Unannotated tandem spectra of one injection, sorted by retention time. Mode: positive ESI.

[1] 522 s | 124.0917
83.0603 = 10000 | 84.0424 = 2315 | 97.0535 = 4210 | 101.9486 = 2211 | 107.0579 = 4105 | 115.9493 = 3052 | 115.9611 = 5051

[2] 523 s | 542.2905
97.0429 = 2275 | 226.9641 = 3242 | 268.2083 = 3862 | 347.0973 = 3931 | 367.2787 = 5723 | 384.7874 = 3242 | 499.2681 = 6968 | 539.2997 = 2759 | 539.4146 = 2759 | 542.2847 = 10000

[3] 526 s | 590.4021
184.8922 = 816 | 252.8896 = 1111 | 284.8166 = 1043 | 375.0068 = 726 | 422.8032 = 748 | 587.5505 = 10000 | 588.3828 = 703 | 588.5508 = 5308 | 588.8223 = 816 | 590.4005 = 9272

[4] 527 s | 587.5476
107.9679 = 1295 | 163.9625 = 682 | 184.8908 = 977 | 342.7652 = 704 | 346.7852 = 909 | 505.3525 = 773 | 507.6743 = 750 | 545.9913 = 659 | 553.8570 = 1091 | 587.5430 = 10000

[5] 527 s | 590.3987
79.0779 = 863 | 175.1348 = 1396 | 186.1241 = 1270 | 252.8809 = 1802 | 310.3160 = 1853 | 475.0049 = 1117 | 565.0884 = 837 | 587.5541 = 8628 | 588.5477 = 6318 | 590.4012 = 10000

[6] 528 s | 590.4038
81.0289 = 561 | 216.9239 = 785 | 310.2990 = 549 | 352.8167 = 573 | 585.1669 = 499 | 587.4539 = 1010 | 587.5522 = 10000 | 588.4708 = 573 | 588.5507 = 3601 | 590.4016 = 7402

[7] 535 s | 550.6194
82.9432 = 290 | 172.1773 = 309 | 184.8913 = 609 | 190.9746 = 319 | 216.9247 = 522 | 265.2508 = 309 | 298.3500 = 561 | 299.2597 = 425 | 534.4813 = 319 | 550.6251 = 10000

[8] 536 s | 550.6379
216.9196 = 285 | 262.2581 = 499 | 281.2422 = 238 | 298.3464 = 1165 | 299.3488 = 333 | 311.0910 = 254 | 452.9470 = 269 | 534.4720 = 301 | 545.3730 = 238 | 550.6300 = 10000

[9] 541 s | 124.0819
83.0596 = 10000 | 104.0743 = 3268

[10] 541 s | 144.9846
118.9678 = 235 | 121.9660 = 10000 | 123.9643 = 283 | 131.9627 = 1071 | 144.9830 = 2074

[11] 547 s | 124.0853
83.0613 = 157 | 115.9649 = 115 | 116.9576 = 73 | 124.0871 = 10000

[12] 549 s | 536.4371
177.1629 = 1180 | 183.1134 = 1421 | 196.1243 = 1448 | 216.9219 = 1207 | 226.9565 = 1260 | 235.1470 = 1287 | 282.2837 = 2734 | 444.3706 = 4746 | 445.3755 = 1421 | 536.4423 = 10000

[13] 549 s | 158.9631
78.9339 = 1019 | 90.9772 = 10000

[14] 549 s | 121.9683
120.9623 = 1655 | 121.9672 = 10000 | 122.0590 = 1589 | 122.1008 = 1259

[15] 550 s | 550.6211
141.1296 = 242 | 216.9250 = 511 | 219.1728 = 210 | 288.9187 = 223 | 298.3487 = 649 | 354.9033 = 203 | 414.7638 = 216 | 475.5423 = 236 | 548.4403 = 380 | 550.6273 = 10000

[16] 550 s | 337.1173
144.9858 = 6969 | 151.0985 = 7274 | 152.0034 = 7877 | 200.9331 = 10000 | 213.0760 = 4846 | 244.8482 = 5151 | 276.9949 = 4846 | 295.1347 = 5757 | 303.3208 = 9089 | 335.1767 = 6969

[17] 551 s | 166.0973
84.0424 = 459 | 108.0494 = 440 | 124.0878 = 3728 | 125.0682 = 688 | 148.0468 = 363 | 148.0919 = 402 | 150.0889 = 497 | 166.1003 = 10000

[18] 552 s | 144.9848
85.0402 = 329 | 103.9550 = 313 | 119.9756 = 254 | 121.9660 = 10000 | 123.9659 = 443 | 131.9638 = 1015 | 144.9823 = 2839

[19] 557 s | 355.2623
79.0540 = 9447 | 81.0667 = 7776 | 141.0720 = 8612 | 143.0901 = 10000 | 173.1290 = 6391 | 191.1139 = 8888 | 225.1671 = 5835 | 229.1929 = 5835 | 259.1809 = 5835 | 304.8323 = 6947

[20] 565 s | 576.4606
207.0052 = 956 | 284.8189 = 1072 | 336.9336 = 1072 | 368.7827 = 1044 | 369.8041 = 1102 | 573.3580 = 1797 | 573.4927 = 1826 | 573.5208 = 2145 | 574.5331 = 2551 | 576.4520 = 10000

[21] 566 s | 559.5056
90.9766 = 1570 | 158.9641 = 1996 | 200.9522 = 807 | 226.9528 = 2085 | 352.8039 = 1300 | 390.9705 = 852 | 537.0322 = 807 | 556.4506 = 1637 | 557.4969 = 1884 | 559.5090 = 10000

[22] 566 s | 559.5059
90.9765 = 899 | 158.9652 = 2003 | 218.9693 = 712 | 226.9577 = 3484 | 352.8892 = 693 | 394.8669 = 712 | 556.4815 = 899 | 557.4543 = 749 | 557.4984 = 1255 | 559.5064 = 10000

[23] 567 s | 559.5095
90.9742 = 576 | 120.9763 = 536 | 158.9651 = 2104 | 226.9501 = 2454 | 326.8775 = 791 | 352.8132 = 858 | 420.7780 = 443 | 427.2296 = 443 | 556.4434 = 710 | 559.5110 = 10000

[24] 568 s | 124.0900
116.9707 = 67 | 124.0870 = 10000

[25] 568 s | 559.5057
80.9450 = 848 | 90.9765 = 1234 | 158.9618 = 1256 | 200.9522 = 540 | 226.9527 = 1333 | 234.9803 = 374 | 515.3256 = 385 | 556.3670 = 474 | 556.4242 = 374 | 559.5076 = 10000

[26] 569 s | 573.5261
135.0006 = 463 | 174.0701 = 666 | 200.9532 = 1448 | 284.2939 = 492 | 570.5439 = 1143 | 571.1501 = 709 | 571.4578 = 1057 | 571.4993 = 622 | 571.5468 = 1273 | 573.5228 = 10000

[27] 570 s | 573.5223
268.9703 = 451 | 268.9965 = 431 | 337.1047 = 441 | 408.2025 = 351 | 437.0458 = 351 | 512.9803 = 401 | 553.5300 = 361 | 570.5372 = 572 | 571.5468 = 732 | 573.5213 = 10000

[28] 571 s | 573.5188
266.2812 = 434 | 284.2975 = 1333 | 336.9245 = 485 | 382.0099 = 454 | 504.9953 = 465 | 552.5330 = 2981 | 553.5336 = 950 | 570.5495 = 4050 | 571.5430 = 1656 | 573.5240 = 10000

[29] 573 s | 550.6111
81.0336 = 1341 | 216.9177 = 2032 | 271.2357 = 2276 | 298.3503 = 10000 | 299.3558 = 1626 | 317.1100 = 1341 | 356.1577 = 1179 | 486.3692 = 1422 | 509.9783 = 1545 | 548.4996 = 1138

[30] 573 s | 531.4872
90.9781 = 1261 | 121.1044 = 1073 | 158.9647 = 3901 | 173.1285 = 767 | 226.9539 = 10000 | 227.9606 = 1022 | 294.9390 = 835 | 313.1819 = 665 | 326.7590 = 681 | 531.4916 = 4292

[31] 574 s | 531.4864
90.9776 = 1660 | 158.9629 = 1832 | 184.8974 = 367 | 226.9531 = 5259 | 227.9532 = 456 | 317.8754 = 307 | 362.9323 = 396 | 514.4543 = 284 | 515.5838 = 292 | 531.4880 = 10000

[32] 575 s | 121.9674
83.0608 = 1428 | 94.0654 = 1428 | 121.9663 = 10000

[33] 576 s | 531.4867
90.9775 = 1073 | 158.9678 = 1321 | 226.9116 = 212 | 226.9529 = 4788 | 227.9540 = 364 | 295.9116 = 267 | 326.9561 = 218 | 362.9302 = 303 | 514.4662 = 261 | 531.4865 = 10000

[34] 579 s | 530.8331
90.9769 = 3494 | 105.0746 = 704 | 158.9651 = 2085 | 161.0190 = 678 | 190.9038 = 2612 | 203.1642 = 678 | 226.9534 = 10000 | 270.9843 = 779 | 416.9171 = 854 | 514.4349 = 729

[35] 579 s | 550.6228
90.9746 = 270 | 158.9641 = 213 | 175.9471 = 182 | 216.9209 = 425 | 226.9485 = 202 | 296.3457 = 187 | 297.3347 = 202 | 298.3486 = 1116 | 495.9907 = 233 | 550.6292 = 10000

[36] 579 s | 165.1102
83.0574 = 840 | 119.9744 = 1565 | 120.9796 = 928 | 123.0748 = 956 | 123.0911 = 782 | 124.0886 = 10000 | 125.0723 = 1188 | 148.0865 = 696 | 149.0736 = 724 | 165.1134 = 3740

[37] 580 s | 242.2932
90.9758 = 3708 | 106.9517 = 5645 | 107.9679 = 10000 | 133.9821 = 3708 | 174.9381 = 4678 | 175.0477 = 5964 | 181.1717 = 3548 | 184.8808 = 2902 | 201.1157 = 3870 | 239.7671 = 4193

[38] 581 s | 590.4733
90.9773 = 1598 | 118.9687 = 1005 | 216.9226 = 1644 | 226.9531 = 4543 | 285.0702 = 981 | 587.5052 = 3630 | 587.5450 = 3699 | 588.4959 = 1895 | 588.5505 = 3220 | 590.4769 = 10000

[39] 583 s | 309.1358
90.9784 = 1042 | 178.1195 = 514 | 184.8900 = 514 | 187.1489 = 455 | 191.0895 = 514 | 240.0751 = 485 | 251.1310 = 426 | 307.1498 = 602 | 307.2044 = 646 | 309.1325 = 10000

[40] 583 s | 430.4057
90.9766 = 6011 | 158.9635 = 2756 | 203.1903 = 1401 | 226.9520 = 10000 | 227.9543 = 1212 | 261.0074 = 974 | 294.9366 = 1259 | 349.6928 = 1021 | 396.7092 = 1045 | 430.4081 = 6177

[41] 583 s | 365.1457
90.9215 = 1690 | 90.9791 = 4742 | 158.9657 = 7697 | 226.9166 = 1737 | 226.9522 = 10000 | 227.9614 = 2301 | 228.9574 = 1596 | 232.9038 = 1455 | 237.1180 = 1784 | 305.1732 = 1361

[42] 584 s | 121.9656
107.0699 = 557 | 121.9659 = 10000

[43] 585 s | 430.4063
90.9758 = 3086 | 133.1025 = 586 | 135.1147 = 483 | 158.9631 = 2449 | 160.1172 = 586 | 215.1886 = 603 | 226.9523 = 10000 | 261.2523 = 603 | 294.9416 = 1224 | 430.4049 = 8364

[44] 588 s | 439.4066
190.0207 = 1289 | 204.0646 = 676 | 211.1266 = 698 | 212.0361 = 1121 | 256.0163 = 676 | 352.6934 = 994 | 437.1902 = 1015 | 437.2326 = 782 | 437.3353 = 930 | 439.4090 = 10000

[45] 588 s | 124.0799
83.0563 = 10000 | 84.0567 = 5079 | 107.0598 = 3970 | 116.9741 = 3175

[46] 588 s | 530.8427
90.9780 = 3850 | 158.9657 = 3940 | 226.9224 = 934 | 226.9534 = 10000 | 256.1091 = 660 | 326.9548 = 638 | 464.3581 = 684 | 490.4117 = 820 | 514.4326 = 956 | 523.0396 = 638

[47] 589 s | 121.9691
121.9667 = 10000 | 122.0727 = 825 | 122.0932 = 860

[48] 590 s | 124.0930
83.0592 = 10000 | 84.0552 = 3413 | 107.0642 = 5000 | 115.9646 = 3291

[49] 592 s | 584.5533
80.9486 = 3027 | 149.1357 = 2632 | 280.2975 = 2368 | 284.2983 = 3223 | 324.3057 = 2368 | 548.5412 = 3816 | 566.5469 = 4277 | 567.5493 = 3618 | 582.3759 = 10000 | 584.5596 = 7368

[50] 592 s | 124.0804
83.0594 = 10000 | 84.0636 = 3836

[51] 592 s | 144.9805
121.9662 = 10000 | 122.9690 = 484 | 123.9666 = 240 | 131.9629 = 1140 | 144.9832 = 3489

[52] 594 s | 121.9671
121.9369 = 769 | 121.9677 = 10000 | 122.0962 = 487

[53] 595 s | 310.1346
90.9750 = 2687 | 137.0304 = 2538 | 158.9666 = 2687 | 172.9800 = 2538 | 175.0311 = 10000 | 240.0942 = 3883 | 240.9080 = 2538 | 241.0365 = 2538 | 254.1088 = 2687 | 293.1968 = 3135

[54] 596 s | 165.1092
106.9530 = 1531 | 107.0650 = 2500 | 124.0876 = 10000 | 125.0855 = 4438 | 135.1111 = 1735 | 139.1021 = 1479 | 143.9316 = 1531 | 148.0864 = 3215 | 149.0882 = 1428 | 165.1088 = 2245

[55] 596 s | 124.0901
79.8866 = 102 | 82.0604 = 130 | 83.0606 = 136 | 124.0873 = 10000

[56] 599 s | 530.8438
90.9754 = 2076 | 111.0430 = 395 | 115.9649 = 510 | 158.9637 = 1987 | 226.9519 = 10000 | 227.9483 = 548 | 228.9520 = 382 | 329.1913 = 408 | 362.9153 = 471 | 418.9794 = 866

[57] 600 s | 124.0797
82.0679 = 2842 | 83.0594 = 10000 | 93.0565 = 2105 | 116.9652 = 2842 | 122.0883 = 2210

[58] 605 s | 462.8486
90.9760 = 7539 | 158.9646 = 8931 | 160.9683 = 771 | 193.0183 = 1246 | 195.9694 = 1187 | 226.9529 = 10000 | 263.8696 = 920 | 275.1227 = 1127 | 395.2206 = 801 | 460.2778 = 920

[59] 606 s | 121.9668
98.9472 = 496 | 121.9661 = 10000

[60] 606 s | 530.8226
90.9758 = 947 | 135.0037 = 614 | 138.8986 = 526 | 158.9653 = 2280 | 160.9741 = 719 | 175.0303 = 562 | 226.9503 = 10000 | 227.9633 = 632 | 259.1436 = 544 | 362.9292 = 719

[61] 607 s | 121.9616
98.9506 = 10000

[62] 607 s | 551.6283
199.7742 = 290 | 216.9239 = 318 | 226.9508 = 490 | 296.3347 = 363 | 298.3459 = 1851 | 299.3512 = 290 | 379.1759 = 299 | 385.9837 = 290 | 534.5281 = 681 | 551.6339 = 10000

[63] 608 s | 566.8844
90.9781 = 2343 | 158.9658 = 5771 | 226.9548 = 10000 | 266.2841 = 1256 | 294.9380 = 1594 | 362.9265 = 3479 | 429.9838 = 1135 | 430.9164 = 2295 | 548.5434 = 1449 | 549.5530 = 966

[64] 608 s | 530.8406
90.9768 = 1949 | 158.9639 = 3547 | 159.9687 = 667 | 226.9175 = 503 | 226.9519 = 10000 | 227.9477 = 541 | 261.0736 = 415 | 296.8707 = 528 | 451.0199 = 528 | 462.9641 = 604

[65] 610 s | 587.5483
90.9785 = 806 | 158.9669 = 1376 | 200.9516 = 939 | 216.9250 = 1846 | 218.9242 = 1309 | 226.9538 = 1208 | 256.2754 = 1006 | 303.9624 = 906 | 461.4969 = 1107 | 587.5490 = 10000

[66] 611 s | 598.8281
90.9739 = 1830 | 158.9681 = 4277 | 226.9545 = 10000 | 252.8750 = 902 | 294.9395 = 1057 | 362.9292 = 4021 | 363.9278 = 1005 | 392.8760 = 902 | 430.9141 = 1804 | 504.9174 = 1005

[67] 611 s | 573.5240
200.9522 = 1984 | 207.1848 = 842 | 226.9518 = 2664 | 232.9263 = 951 | 336.9225 = 2418 | 386.9692 = 897 | 506.0375 = 951 | 571.2649 = 924 | 571.5026 = 978 | 573.5276 = 10000

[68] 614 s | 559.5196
90.8884 = 1115 | 90.9762 = 2786 | 158.9666 = 2167 | 216.9256 = 1765 | 226.9497 = 4211 | 354.8920 = 1393 | 518.9827 = 1146 | 539.0166 = 1455 | 557.5056 = 1858 | 559.5172 = 10000

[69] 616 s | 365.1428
90.9770 = 9692 | 158.9645 = 6035 | 159.9686 = 903 | 162.9980 = 784 | 223.1466 = 713 | 226.9525 = 10000 | 249.1077 = 689 | 294.9386 = 665 | 295.1214 = 879 | 363.1765 = 950

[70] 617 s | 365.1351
90.9764 = 8394 | 158.9649 = 8711 | 162.9997 = 767 | 184.8908 = 860 | 223.1041 = 617 | 226.9537 = 7773 | 227.9573 = 710 | 228.9810 = 692 | 363.2757 = 785 | 365.1386 = 10000

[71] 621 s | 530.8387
90.9769 = 2472 | 158.9665 = 3669 | 190.9052 = 570 | 226.9143 = 742 | 226.9527 = 10000 | 234.0018 = 475 | 326.8777 = 875 | 326.9482 = 1046 | 346.9486 = 532 | 465.2168 = 627

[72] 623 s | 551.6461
171.1143 = 1333 | 211.0197 = 1372 | 213.0174 = 1333 | 226.9326 = 2313 | 276.9481 = 1333 | 287.2081 = 2156 | 298.3478 = 10000 | 299.3451 = 2586 | 378.8706 = 1333 | 483.0041 = 1960

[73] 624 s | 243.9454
90.9761 = 1581 | 107.9497 = 661 | 107.9664 = 2729 | 113.1313 = 1006 | 151.0498 = 603 | 175.9514 = 632 | 176.0652 = 603 | 216.1288 = 603 | 241.8349 = 690 | 242.2872 = 10000

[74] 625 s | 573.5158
90.9778 = 873 | 175.9574 = 934 | 226.9482 = 1295 | 270.9896 = 903 | 293.9168 = 873 | 385.2029 = 994 | 436.9217 = 873 | 571.4554 = 1024 | 571.4947 = 873 | 573.5201 = 10000

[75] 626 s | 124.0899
83.0609 = 285 | 97.0684 = 71 | 107.0585 = 165 | 114.0264 = 151 | 124.0877 = 10000

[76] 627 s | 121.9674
81.0699 = 359 | 121.9664 = 10000

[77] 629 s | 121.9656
104.0479 = 1072 | 121.9652 = 10000

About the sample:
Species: Homo sapiens
Acquired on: impact
This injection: method: C18 reverse phase, ESI positive, Maxis Impact HD; clinical group: healthy; time: day 24; material: feces; extract: ethanol-water (9:1)
Title: Malawi Legume Study
